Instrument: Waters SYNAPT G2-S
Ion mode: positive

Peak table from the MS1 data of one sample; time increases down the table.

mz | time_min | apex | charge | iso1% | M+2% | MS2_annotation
457.2019 | 4.59 | 9.4e3 | - | - | - |
413.1417 | 4.59 | 6.0e3 | - | - | - |
269.0802 | 4.67 | 1.2e5 | - | - | - |
223.0940 | 4.67 | 2.0e4 | 1 | 13 | - |
106.0656 | 4.67 | 1.5e4 | - | - | - |
411.1974 | 4.67 | 1.4e4 | - | - | - |
290.1354 | 4.67 | 1.1e4 | - | - | - |
295.1873 | 4.67 | 7.7e3 | - | - | - |
250.1453 | 4.67 | 5.4e3 | - | - | - |
249.1461 | 4.73 | 2.4e4 | - | - | - |
239.0590 | 4.73 | 8.5e3 | - | - | - |
165.0910 | 4.73 | 8.5e3 | - | - | - |
245.0758 | 4.73 | 6.9e3 | - | - | - |
403.1383 | 4.73 | 6.5e3 | - | - | - |
280.1514 | 4.81 | 1.6e4 | - | - | - |
385.1820 | 4.81 | 1.1e4 | - | - | - |
240.1595 | 4.81 | 9.7e3 | - | - | - |
309.1303 | 4.81 | 8.0e3 | - | - | - |
426.1751 | 4.81 | 5.4e3 | - | - | - |
233.0788 | 4.81 | 5.2e3 | - | - | - |
399.1612 | 4.87 | 7.3e4 | - | - | - |
407.1661 | 4.87 | 2.4e4 | 1 | 22 | - |
207.0991 | 4.87 | 1.2e4 | - | - | - |
223.1304 | 4.87 | 1.2e4 | - | - | - |
147.1170 | 4.87 | 6.1e3 | - | - | - |
165.1276 | 4.87 | 6.0e3 | - | - | - |
229.1219 | 4.95 | 6.3e3 | - | - | - |
271.0965 | 5.01 | 6.8e3 | - | - | - |
251.1614 | 5.07 | 6.6e4 | - | - | - |
295.1873 | 5.07 | 5.8e3 | - | - | - |
259.0963 | 5.15 | 1.9e5 | - | - | - |
234.1484 | 5.15 | 6.1e4 | - | - | - | C14H20NO2+
149.0602 | 5.15 | 6.0e4 | - | - | - |
285.0754 | 5.15 | 5.3e4 | - | - | - |
412.1410 | 5.15 | 2.0e4 | - | - | - |
409.1819 | 5.15 | 2.0e4 | - | - | - |
121.0651 | 5.15 | 1.3e4 | - | - | - |
364.1380 | 5.15 | 1.1e4 | - | - | - |
233.1518 | 5.15 | 7.1e3 | - | - | - |
216.1384 | 5.21 | 2.5e5 | - | - | - | C14H18NO+
